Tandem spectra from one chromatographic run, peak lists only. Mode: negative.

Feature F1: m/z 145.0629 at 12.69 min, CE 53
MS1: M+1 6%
# abundant [> 40 %]
91.9740; 106.0708; 109.0416; 145.0628

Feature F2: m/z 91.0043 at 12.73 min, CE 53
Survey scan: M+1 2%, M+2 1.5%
# abundant [> 40 %]
66.3434

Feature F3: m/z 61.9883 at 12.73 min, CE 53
# abundant [> 40 %]
61.9882

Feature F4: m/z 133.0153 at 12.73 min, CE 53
# abundant [> 40 %]
71.0139; 115.0054
# less abundant [10–40 %]
72.9930; 91.9762; 133.0160

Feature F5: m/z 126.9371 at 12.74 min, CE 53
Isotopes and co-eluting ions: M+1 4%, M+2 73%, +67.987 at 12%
# abundant [> 40 %]
82.9464; 91.9766; 103.1073
# less abundant [10–40 %]
62.9108; 75.0864; 84.0928; 105.0462; 116.9753

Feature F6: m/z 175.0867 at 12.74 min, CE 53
# abundant [> 40 %]
132.0876
# less abundant [10–40 %]
131.0840
# low abundance [≤ 10 %]
74.0251; 131.0471

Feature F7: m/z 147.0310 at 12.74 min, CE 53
# abundant [> 40 %]
85.0300; 87.0094; 102.9500; 147.0315
# less abundant [10–40 %]
53.0234; 67.9299; 99.0929; 129.1510

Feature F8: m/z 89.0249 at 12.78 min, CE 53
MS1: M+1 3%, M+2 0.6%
# abundant [> 40 %]
89.0251
# low abundance [≤ 10 %]
71.0139; 87.0095

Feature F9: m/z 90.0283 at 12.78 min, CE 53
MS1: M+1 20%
# abundant [> 40 %]
90.0285
# low abundance [≤ 10 %]
53.2918; 53.7470; 54.6626; 54.9927; 55.4259; 60.3004; 63.5695; 66.4159; 69.1511; 71.5529

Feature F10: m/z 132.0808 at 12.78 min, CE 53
# abundant [> 40 %]
88.0412
# less abundant [10–40 %]
71.0139; 115.0054

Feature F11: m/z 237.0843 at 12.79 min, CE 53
# abundant [> 40 %]
61.9882
# less abundant [10–40 %]
74.0089; 80.0305; 144.9342; 223.8210

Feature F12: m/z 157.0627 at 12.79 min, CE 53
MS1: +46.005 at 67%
# abundant [> 40 %]
89.0251
# less abundant [10–40 %]
91.1177; 91.9735; 114.0576

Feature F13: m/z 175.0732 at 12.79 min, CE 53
# abundant [> 40 %]
132.0876
# less abundant [10–40 %]
131.0840
# low abundance [≤ 10 %]
74.0248; 131.0476

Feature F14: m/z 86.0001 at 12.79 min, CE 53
# abundant [> 40 %]
86.0003
# less abundant [10–40 %]
51.5965; 56.9147; 59.5950; 64.1620; 69.7382; 81.2862

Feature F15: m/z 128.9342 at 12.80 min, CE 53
# abundant [> 40 %]
55.2157; 77.0937; 92.6640; 100.8582

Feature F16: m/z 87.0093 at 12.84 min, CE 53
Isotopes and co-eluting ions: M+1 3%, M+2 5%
# abundant [> 40 %]
87.0094
# less abundant [10–40 %]
53.6873; 66.6340

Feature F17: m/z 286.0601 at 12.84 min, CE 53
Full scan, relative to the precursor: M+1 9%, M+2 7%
# abundant [> 40 %]
79.9578; 124.0087
# less abundant [10–40 %]
74.0382; 80.9656

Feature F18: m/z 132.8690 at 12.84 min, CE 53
# abundant [> 40 %]
132.8692
# less abundant [10–40 %]
71.0140; 83.9015; 100.9909

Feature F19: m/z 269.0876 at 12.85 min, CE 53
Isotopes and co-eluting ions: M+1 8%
# abundant [> 40 %]
52.0332; 76.9498; 89.0252; 136.0966; 182.0086; 194.8213

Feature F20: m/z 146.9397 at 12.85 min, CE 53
# abundant [> 40 %]
61.9883
# less abundant [10–40 %]
68.5303; 71.5436; 79.4813; 131.7020

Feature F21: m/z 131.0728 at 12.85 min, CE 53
# abundant [> 40 %]
72.0483; 83.0620; 85.0665

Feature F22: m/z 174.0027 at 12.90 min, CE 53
# abundant [> 40 %]
61.9883; 131.0840

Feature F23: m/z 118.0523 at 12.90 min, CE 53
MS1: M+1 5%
# abundant [> 40 %]
72.0092; 74.0249; 91.9775
# less abundant [10–40 %]
54.7618; 57.7589; 79.4287; 82.7193

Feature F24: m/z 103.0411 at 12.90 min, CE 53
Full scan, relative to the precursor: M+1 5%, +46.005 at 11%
# abundant [> 40 %]
72.0092; 74.0249; 88.9597
# less abundant [10–40 %]
73.9097

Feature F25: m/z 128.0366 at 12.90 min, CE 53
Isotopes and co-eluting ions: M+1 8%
# abundant [> 40 %]
114.0645; 128.0371
# less abundant [10–40 %]
67.0948

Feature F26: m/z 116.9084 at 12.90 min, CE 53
# abundant [> 40 %]
71.0501; 73.0296; 99.9268; 108.0283
# less abundant [10–40 %]
51.0160

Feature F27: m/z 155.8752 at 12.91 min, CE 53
# abundant [> 40 %]
57.9754
# less abundant [10–40 %]
57.9546; 69.8888; 155.8754

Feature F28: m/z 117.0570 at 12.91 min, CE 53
# abundant [> 40 %]
60.9285; 71.0501; 99.9268; 117.0572

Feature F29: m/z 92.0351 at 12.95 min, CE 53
# abundant [> 40 %]
92.0353
# low abundance [≤ 10 %]
63.8548; 64.2905; 66.3590; 80.7166

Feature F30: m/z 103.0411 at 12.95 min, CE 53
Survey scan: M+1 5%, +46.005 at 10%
# abundant [> 40 %]
59.0137; 73.0297; 103.0413
# less abundant [10–40 %]
57.0343; 57.0490

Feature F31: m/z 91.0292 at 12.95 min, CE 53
# abundant [> 40 %]
91.0294
# less abundant [10–40 %]
52.6243; 57.9232; 73.3883

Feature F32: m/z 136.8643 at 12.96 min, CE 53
# abundant [> 40 %]
93.0354; 136.8642
# less abundant [10–40 %]
91.9729; 119.9098

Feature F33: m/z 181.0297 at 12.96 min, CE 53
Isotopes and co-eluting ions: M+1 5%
# abundant [> 40 %]
79.9578; 181.0304
# less abundant [10–40 %]
86.0932; 117.0066

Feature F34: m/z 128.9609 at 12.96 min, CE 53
# abundant [> 40 %]
50.4045; 53.0923; 55.6596; 56.5766; 60.2014; 73.8127; 84.9438; 88.6853; 100.7457

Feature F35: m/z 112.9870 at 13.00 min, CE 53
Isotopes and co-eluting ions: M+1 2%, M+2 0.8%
# abundant [> 40 %]
68.9957
# less abundant [10–40 %]
66.1430; 67.7961; 69.1853; 85.0299; 89.7694

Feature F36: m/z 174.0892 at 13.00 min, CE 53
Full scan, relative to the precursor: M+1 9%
# abundant [> 40 %]
61.9883; 131.0839
# low abundance [≤ 10 %]
54.9683; 60.0655; 116.9069

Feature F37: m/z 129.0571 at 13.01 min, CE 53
# abundant [> 40 %]
50.3733; 64.2967; 70.7349; 85.0662; 91.9753
# less abundant [10–40 %]
53.1346

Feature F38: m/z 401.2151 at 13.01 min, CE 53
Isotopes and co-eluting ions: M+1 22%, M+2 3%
# abundant [> 40 %]
131.0839; 401.2176
# less abundant [10–40 %]
69.9026; 166.0884; 173.1051; 244.1268

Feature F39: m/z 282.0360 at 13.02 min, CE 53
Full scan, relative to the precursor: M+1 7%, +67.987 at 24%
# abundant [> 40 %]
78.9594
# less abundant [10–40 %]
140.0127; 214.0495
# low abundance [≤ 10 %]
128.0993; 143.8322; 152.9974; 175.0395

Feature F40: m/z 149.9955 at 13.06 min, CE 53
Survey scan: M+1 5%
# abundant [> 40 %]
68.2590; 70.1068; 72.3568; 79.3805; 115.4158

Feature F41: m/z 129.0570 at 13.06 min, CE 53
# abundant [> 40 %]
53.6665; 62.0473; 63.4153; 84.3835; 84.9436; 95.4673; 121.1160

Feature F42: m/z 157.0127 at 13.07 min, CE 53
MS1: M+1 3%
# abundant [> 40 %]
89.0251
# less abundant [10–40 %]
53.0469; 91.9741; 98.9723; 124.0872

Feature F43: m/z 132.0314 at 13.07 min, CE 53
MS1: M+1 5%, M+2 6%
# abundant [> 40 %]
88.0414; 91.9757; 103.9028; 132.0312

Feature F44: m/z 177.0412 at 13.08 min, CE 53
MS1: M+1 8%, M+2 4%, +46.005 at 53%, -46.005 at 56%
# abundant [> 40 %]
52.4315; 54.7610; 91.9753; 125.4793; 147.0287; 149.6657; 150.7040

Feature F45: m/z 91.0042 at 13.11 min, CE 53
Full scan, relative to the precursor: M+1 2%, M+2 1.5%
# abundant [> 40 %]
66.3959; 75.0484; 75.3063; 85.9447

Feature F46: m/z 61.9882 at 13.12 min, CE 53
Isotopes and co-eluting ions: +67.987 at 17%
# abundant [> 40 %]
61.9883

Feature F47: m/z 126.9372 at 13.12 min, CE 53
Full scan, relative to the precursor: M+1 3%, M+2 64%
# abundant [> 40 %]
51.9928; 69.2582; 80.7598; 82.9469; 87.5328; 88.6088

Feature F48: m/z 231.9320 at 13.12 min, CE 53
# abundant [> 40 %]
56.8830; 82.4144; 86.4482; 98.8083; 99.9270; 130.9158; 201.5926; 226.1797

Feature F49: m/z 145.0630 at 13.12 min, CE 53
# abundant [> 40 %]
50.1017; 53.8493; 79.7863; 96.3089; 112.7233

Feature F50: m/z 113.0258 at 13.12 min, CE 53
# abundant [> 40 %]
68.9958
# less abundant [10–40 %]
57.7461; 85.0298

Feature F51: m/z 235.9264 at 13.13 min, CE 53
# abundant [> 40 %]
83.1642; 87.5181; 88.9712; 95.4795; 119.4830; 184.5992

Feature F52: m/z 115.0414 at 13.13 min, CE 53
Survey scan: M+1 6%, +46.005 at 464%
# abundant [> 40 %]
57.3476; 62.5821; 63.4333; 78.9782; 87.0279; 101.3586; 101.9789

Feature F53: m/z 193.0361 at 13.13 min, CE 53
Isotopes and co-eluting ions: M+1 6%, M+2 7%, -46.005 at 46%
# abundant [> 40 %]
58.7929; 60.2001; 60.3791; 67.9712; 90.7469; 109.8614

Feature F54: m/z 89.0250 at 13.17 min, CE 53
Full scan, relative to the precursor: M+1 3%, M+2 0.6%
# abundant [> 40 %]
89.0251
# low abundance [≤ 10 %]
71.0139; 87.0094

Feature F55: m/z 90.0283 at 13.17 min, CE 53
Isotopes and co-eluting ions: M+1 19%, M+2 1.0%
# abundant [> 40 %]
90.0285

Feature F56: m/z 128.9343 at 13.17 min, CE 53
# abundant [> 40 %]
50.2231; 58.7190; 84.9437; 85.7472; 90.1975; 126.0276

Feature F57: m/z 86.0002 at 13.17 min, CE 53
# abundant [> 40 %]
86.0003
# less abundant [10–40 %]
61.7938

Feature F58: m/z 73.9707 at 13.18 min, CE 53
# abundant [> 40 %]
51.8018; 53.1989; 56.1676; 57.2473

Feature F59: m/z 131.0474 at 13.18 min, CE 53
# abundant [> 40 %]
81.0644; 85.0666; 87.0572; 105.0772

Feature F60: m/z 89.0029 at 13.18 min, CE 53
# abundant [> 40 %]
71.0139; 87.0093

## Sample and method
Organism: Rattus norvegicus
Acquired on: Thermo Q Exactive Orbitrap
Sample: time: 3 weeks treatment; material: serum; treatment: vehicle (saline); health: chronic social isolation (depression model); group: Chronic social isolation; chromatography: HILIC; SeQuant ZIC-HILIC (150 x 2.1mm,5um)
Title: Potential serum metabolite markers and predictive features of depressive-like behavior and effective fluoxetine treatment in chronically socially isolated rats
